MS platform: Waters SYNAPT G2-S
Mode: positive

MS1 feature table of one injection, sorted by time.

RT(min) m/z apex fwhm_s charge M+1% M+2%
5.94 257.190 1.3e5 25 - - -
5.94 285.184 1.1e5 20 - - -
5.94 331.227 4.1e4 24 1 22 -
5.94 159.117 1.2e4 17 - - -
5.94 143.085 7.8e3 17 - - -
5.94 130.065 7.0e3 13 - - -
5.94 197.132 7.0e3 40 - - -
5.94 128.062 6.8e3 20 - - -
5.94 117.070 6.7e3 22 - - -
5.94 141.070 6.7e3 17 - - -
5.94 269.135 6.1e3 37 - - -
5.94 157.101 6.0e3 22 - - -
5.94 372.236 5.9e3 20 - - -
5.94 211.147 5.2e3 32 - - -
5.94 183.116 5.0e3 20 - - -
5.94 129.070 4.0e3 20 - - -
5.94 115.054 3.8e3 17 - - -
5.94 209.131 3.7e3 44 - - -
5.94 155.085 3.6e3 28 - - -
5.94 185.132 2.7e3 20 - - -
5.94 423.162 2.6e3 20 - - -
5.94 142.077 2.4e3 32 - - -
5.94 165.070 2.2e3 49 - - -
5.94 203.107 2.2e3 17 - - -
6.02 330.227 8.9e4 17 - - -
6.02 477.171 3.8e4 28 - - -
6.02 288.216 3.8e4 25 - - -
6.02 165.091 2.2e4 17 - - -
6.02 329.174 2.0e4 17 - - -
6.02 463.155 7.6e3 12 - - -
6.02 298.200 4.5e3 12 - - -
6.02 151.075 3.9e3 20 - - -
6.02 229.142 3.3e3 29 - - -
6.02 287.124 3.3e3 24 - - -
6.02 469.201 3.2e3 20 - - -
6.02 180.102 2.7e3 17 - - -
6.02 247.133 2.5e3 17 - - -
6.02 509.270 2.4e3 20 - - -
6.08 204.087 4.6e3 20 - - -
6.08 201.163 3.4e3 17 - - -
6.08 385.145 2.9e3 37 - - -
6.16 310.201 2.0e6 12 1 17 -
6.16 347.221 1.4e5 25 - - -
6.16 464.190 1.1e5 25 - - -
6.16 563.244 8.0e4 25 - - -
6.16 329.210 6.8e4 20 - - -
6.16 251.127 4.8e4 12 1 17 -
6.16 431.187 1.3e4 20 - - -
6.16 349.235 1.1e4 41 - - -
6.16 273.109 1.0e4 29 - - -
6.16 247.094 9.5e3 29 - - -
6.16 507.256 9.1e3 34 - - -
6.16 299.200 8.4e3 15 - - -
6.16 411.161 7.7e3 15 1 24 -
6.16 269.189 6.1e3 15 - - -
6.16 287.200 6.0e3 15 - - -
6.16 455.187 6.0e3 20 1 30 -
6.16 131.086 5.3e3 24 - - -
6.16 207.101 4.3e3 15 - - -
6.16 413.176 4.1e3 46 - - -
6.16 189.090 4.1e3 24 - - -
6.16 161.096 3.9e3 15 - - -
6.16 105.070 3.6e3 32 - - -
6.16 471.219 3.4e3 25 - - -
6.16 147.080 2.9e3 12 - - -
6.16 149.132 2.8e3 20 - - -
6.16 145.065 2.3e3 12 - - -
6.16 107.086 2.2e3 15 - - -
6.22 300.216 4.3e5 12 1 15 2
6.22 533.233 1.1e4 20 - - -
6.22 449.177 7.9e3 25 - - -
6.22 263.125 4.6e3 24 - - -
6.22 527.243 2.7e3 17 - - -
6.22 233.154 2.2e3 24 - - -
6.28 565.259 1.2e5 20 - - -
6.28 313.215 2.0e4 17 - - -
6.28 301.216 1.9e4 37 - - -
6.28 295.204 1.2e4 24 - - -
6.28 365.120 1.1e4 12 - - -
6.28 332.182 8.5e3 24 - - -
6.28 355.262 8.3e3 12 - - -
6.28 297.167 5.4e3 16 - - -
6.28 409.145 5.4e3 20 - - -
6.28 133.101 3.0e3 34 - - -
6.28 315.230 2.2e3 29 - - -
6.28 297.220 2.2e3 49 - - -
6.36 477.171 5.2e4 25 1 23 -
6.36 288.159 4.0e4 24 1 19 -
6.36 505.238 3.7e4 17 - - -
6.36 165.091 3.2e4 17 - - -
6.36 535.248 2.8e4 20 - - -
6.36 285.181 1.9e4 20 - - -
6.36 271.205 1.7e4 25 1 21 -
6.36 274.143 1.3e4 25 - - -
6.36 253.194 1.3e4 17 1 17 -
6.36 149.096 1.1e4 25 - - -
6.36 201.054 1.0e4 17 - - -
6.36 121.101 7.3e3 29 - - -
6.36 493.165 7.0e3 29 - - -
6.36 255.210 5.9e3 17 - - -
6.36 301.140 5.1e3 20 - - -
6.36 261.148 4.8e3 24 - - -
6.36 273.221 3.9e3 20 - - -
6.36 279.157 3.4e3 17 - - -
6.36 203.070 3.3e3 24 - - -
6.36 259.132 3.1e3 17 - - -
6.36 232.996 2.7e3 49 - - -
6.36 167.107 2.3e3 34 - - -
6.42 412.282 2.3e4 17 - - -
6.42 430.293 1.5e4 17 - - -
6.42 275.127 4.9e3 25 - - -
6.42 317.175 3.7e3 20 - - -
6.42 123.117 2.9e3 29 - - -
6.42 333.242 2.8e3 34 - - -
6.42 235.131 2.4e3 17 - - -
6.50 312.216 2.1e5 25 1 16 2
6.50 267.122 3.1e4 37 - - -
6.50 457.202 1.7e4 20 - - -
6.50 389.120 1.2e4 17 - - -
6.50 287.199 8.6e3 17 - - -
6.50 277.142 8.3e3 22 - - -
6.50 253.142 7.8e3 41 - - -
6.50 354.227 7.3e3 17 - - -
6.50 549.264 5.9e3 29 - - -
6.50 414.297 4.7e3 17 - - -
6.50 503.223 3.8e3 25 - - -
6.50 453.171 3.3e3 25 - - -
6.50 119.085 2.8e3 74 - - -
6.50 293.135 2.6e3 25 - - -
6.50 481.201 2.6e3 41 - - -
6.56 302.232 5.2e5 12 - - -
6.56 429.114 2.8e5 13 - - -
6.56 356.242 1.4e5 16 1 19 -
6.56 185.096 9.1e4 13 - - -
6.56 344.242 2.5e4 20 - - -
6.56 400.267 1.3e4 22 - - -
6.56 453.207 7.7e3 17 - - -
6.56 141.070 4.6e3 17 - - -
6.56 435.197 4.1e3 12 - - -
6.56 152.062 3.6e3 29 - - -
6.56 233.116 2.7e3 29 - - -
6.56 237.147 2.3e3 41 - - -
6.56 172.976 2.3e3 62 - - -
6.56 427.192 2.2e3 24 - - -
6.64 448.303 1.7e4 25 - - -
6.64 199.021 6.0e3 16 - - -
6.64 231.138 3.3e3 16 - - -
6.64 437.176 2.5e3 37 - - -
6.64 553.258 2.4e3 25 - - -
6.64 295.151 2.2e3 66 - - -
6.70 367.135 1.3e4 25 - - -
6.70 204.087 9.3e3 17 - - -
6.70 437.213 5.5e3 20 - - -
6.70 529.259 4.4e3 25 - - -
6.76 314.232 8.0e5 16 1 16 -
6.76 355.262 3.1e4 16 1 27 -
6.76 459.218 8.7e3 17 - - -
6.76 373.272 8.2e3 25 - - -
6.76 277.140 7.1e3 16 - - -
6.76 213.146 7.0e3 12 - - -
6.76 451.192 6.3e3 16 - - -
6.76 191.106 4.1e3 20 - - -
6.76 151.075 3.4e3 24 - - -
6.84 338.231 4.3e4 12 - - -
6.84 357.277 3.0e4 17 - - -
6.84 591.311 1.8e4 17 - - -
6.84 219.174 1.2e4 20 - - -
6.84 412.283 1.0e4 17 - - -
6.84 165.091 8.4e3 17 - - -
6.84 391.134 8.3e3 17 - - -
6.84 533.269 6.3e3 37 - - -
6.84 147.117 2.5e3 66 - - -
6.84 319.189 2.3e3 20 - - -
6.90 358.258 4.5e5 13 - - -
6.90 441.208 1.2e4 22 - - -
6.90 535.284 1.2e4 12 - - -
6.90 485.233 1.1e4 25 - - -
6.90 369.150 1.1e4 12 - - -
6.90 257.225 7.9e3 17 - - -
6.90 439.191 6.9e3 29 - - -
6.90 299.197 3.2e3 20 - - -
6.90 303.194 3.2e3 24 - - -
6.90 301.179 2.7e3 29 - - -
6.90 354.133 2.6e3 20 - - -
6.90 161.133 2.5e3 25 - - -
6.90 509.232 2.1e3 29 - - -
6.98 261.109 1.5e4 17 - - -
6.98 251.127 1.0e4 22 - - -
6.98 415.192 8.0e3 17 - - -
6.98 283.241 4.3e3 25 - - -
6.98 223.132 3.5e3 17 - - -
7.04 328.247 4.7e5 17 - - -
7.04 489.243 9.8e4 20 - - -
7.04 255.210 7.8e4 17 1 20 -
7.04 340.247 9.6e3 12 - - -
7.04 215.179 5.8e3 20 - - -
7.04 393.150 5.0e3 13 - - -
7.04 199.148 4.7e3 29 - - -
7.04 145.101 3.5e3 28 - - -
7.04 291.156 3.2e3 20 - - -
7.04 173.132 3.1e3 20 - - -
7.04 589.296 2.3e3 36 - - -
7.04 265.178 2.2e3 22 - - -
7.12 353.247 4.2e3 32 - - -
7.18 414.298 6.3e4 17 1 29 -
7.18 384.273 1.3e4 12 - - -
7.18 339.267 3.6e3 17 - - -
7.18 163.148 2.5e3 17 - - -
7.18 344.188 2.3e3 29 - - -
7.24 355.262 2.3e4 15 - - -
7.24 513.266 1.3e4 20 - - -
7.24 373.272 7.8e3 15 - - -
7.24 337.252 5.7e3 25 - - -
7.24 250.178 4.3e3 23 - - -
7.24 301.154 3.5e3 15 - - -
7.24 382.257 2.9e3 20 - - -
7.32 342.263 1.9e4 17 1 9 -
7.32 443.223 8.1e3 12 - - -
7.38 357.277 8.6e3 20 - - -
7.38 591.311 7.1e3 13 - - -
7.38 271.188 4.0e3 16 - - -
7.51 214.253 1.2e4 23 - - -
7.65 141.983 2.3e3 137 - - -
7.78 242.284 8.8e3 13 - - -
7.78 228.268 3.0e3 16 - - -
7.78 350.253 2.3e3 28 - - -
7.98 285.203 9.9e3 24 - - -
8.06 337.234 2.1e3 12 - - -
8.11 337.103 4.3e3 12 - - -
8.11 115.964 2.6e3 129 - - -
8.17 359.239 3.3e4 12 1 18 -
8.25 100.957 3.1e3 137 - - -
8.31 332.330 4.3e3 20 - - -
8.39 139.988 5.7e3 132 - - -
8.39 320.255 2.2e3 12 - - -
8.52 318.239 2.6e3 20 - - -
8.64 365.134 4.7e4 15 1 18 -
8.64 360.361 2.1e4 15 - - -
8.64 381.109 4.1e3 15 - - -
8.64 335.218 2.8e3 15 - - -
8.72 335.124 9.1e4 13 - - -
8.72 313.234 1.2e4 16 - - -
8.72 269.208 8.4e3 20 - - -
8.72 149.023 2.2e3 17 - - -
8.85 639.376 9.2e3 12 - - -
8.91 595.349 2.9e3 21 - - -
8.91 537.300 2.7e3 21 - - -
8.91 526.835 2.3e3 12 - - -
8.99 815.509 1.7e4 12 - - -
8.99 771.483 1.5e4 12 - - -
8.99 301.140 2.9e3 49 - - -
9.05 283.224 1.2e4 20 - - -
9.05 678.476 6.0e3 15 - - -
9.05 722.500 2.6e3 25 - - -
9.11 463.302 1.6e4 15 - - -
9.11 507.327 1.4e4 24 - - -
9.11 419.275 1.4e4 15 - - -
9.11 331.223 1.2e4 15 - - -
9.11 313.213 3.4e3 15 - - -
9.19 309.203 1.7e4 17 - - -
9.19 350.265 6.3e3 17 - - -
9.19 363.249 4.6e3 17 - - -
9.19 368.424 2.5e3 13 - - -
9.19 282.278 2.4e3 20 - - -
9.25 315.229 2.3e3 17 - - -
9.33 561.395 3.8e3 28 - - -
9.33 677.476 3.3e3 17 - - -
9.39 341.265 5.1e4 17 1 19 -
9.39 297.239 3.7e4 20 1 17 -
9.39 385.291 3.0e4 20 - - -
9.39 429.316 1.7e4 17 - - -
9.39 357.238 3.6e3 17 - - -
9.39 473.343 3.1e3 17 - - -
9.39 589.424 2.4e3 17 1 42 -
9.47 184.889 3.0e3 88 - - -
9.53 311.125 4.0e3 20 1 16 -
9.53 343.130 3.1e3 32 1 22 -
9.53 735.519 2.9e3 15 - - -
9.58 311.255 7.1e4 15 1 16 2
9.58 355.281 1.9e4 15 1 22 -
9.58 327.228 4.0e3 20 - - -
9.58 256.263 3.1e3 20 - - -
9.58 383.275 2.4e3 12 - - -
9.58 427.301 2.4e3 15 - - -
9.66 399.307 1.0e4 17 1 22 -
9.66 443.332 7.0e3 17 - - -
9.66 337.234 4.6e3 17 - - -
9.66 270.278 3.7e3 17 - - -
9.66 487.359 3.1e3 20 - - -
9.80 325.271 1.0e4 20 - - -
9.80 668.616 3.2e3 13 - - -
9.80 250.177 3.0e3 17 - - -
9.94 550.626 1.6e4 12 - - -
10.00 369.296 8.1e3 20 1 22 -
10.00 170.096 7.4e3 245 1 18 -
10.00 413.322 3.7e3 17 - - -
10.14 229.141 5.4e3 245 - - -
10.19 284.294 2.3e3 16 - - -
10.33 383.311 2.6e3 28 - - -
10.41 273.166 3.2e3 242 - - -
10.53 524.355 2.4e3 15 - - -
10.66 413.264 2.8e4 16 1 27 -
10.66 429.239 1.7e4 16 - - -
10.74 393.296 3.0e3 16 - - -
10.80 173.078 7.8e3 250 - - -
10.88 217.104 6.7e3 250 - - -
10.94 338.340 4.1e3 12 - - -
11.13 441.296 4.4e3 25 1 27 -
11.13 367.151 2.2e3 25 - - -
11.21 457.269 4.1e3 25 1 39 -
11.68 357.146 4.6e3 40 - - -
11.68 373.120 2.3e3 36 1 22 18
11.87 124.087 1.2e4 240 - - -
11.87 317.120 2.7e3 245 - - -
12.34 610.181 1.2e4 16 1 61 44
12.34 631.111 3.4e3 16 1 59 45
12.67 684.200 4.9e3 20 - - -
12.67 215.125 3.9e3 245 - - -
12.67 685.200 3.6e3 16 1 70 -
12.75 553.366 4.5e4 12 1 32 -
12.75 537.392 4.1e4 12 - - -
12.75 125.082 2.9e3 242 - - -
12.86 685.432 4.6e3 12 1 40 -
12.86 701.406 4.5e3 12 - - -
12.86 663.452 2.1e3 15 - - -
13.21 102.128 3.2e3 20 - - -
13.21 368.870 2.2e3 15 - - -
13.27 371.161 6.5e3 20 - - -
13.27 103.956 6.3e3 164 - - -
13.27 158.964 6.3e3 28 - - -
13.27 230.140 5.9e3 20 - - -
13.27 394.872 4.1e3 15 - - -
13.27 194.117 3.4e3 17 - - -
13.27 144.982 3.4e3 96 - - -
13.27 128.143 3.4e3 20 - - -
13.27 105.954 3.0e3 52 - - -
13.27 598.832 2.8e3 12 - - -
13.27 232.896 2.5e3 35 - - -
13.33 118.086 4.9e3 24 - - -
13.33 140.068 3.7e3 28 - - -
13.33 271.165 2.4e3 12 - - -
13.41 139.988 8.5e4 13 - - -
13.47 131.930 4.0e3 12 - - -
13.47 184.885 3.6e3 12 - - -
13.47 122.964 2.5e3 12 - - -
13.69 113.964 2.2e4 36 - - -
13.69 141.959 6.2e3 44 - - -
13.74 137.988 2.0e4 36 1 7 -
13.74 142.966 3.2e3 39 - - -
13.74 172.977 2.2e3 36 - - -
13.80 126.971 5.0e3 51 1 8 -
13.80 112.956 4.0e3 39 - - -
13.80 208.943 3.4e3 47 - - -
13.80 114.971 2.9e3 43 - - -
13.80 262.857 2.8e3 32 - - -
13.88 190.933 7.8e3 59 - - -
13.88 117.935 3.6e3 51 - - -
13.88 191.940 2.8e3 43 - - -
14.07 130.966 3.1e3 55 - - -
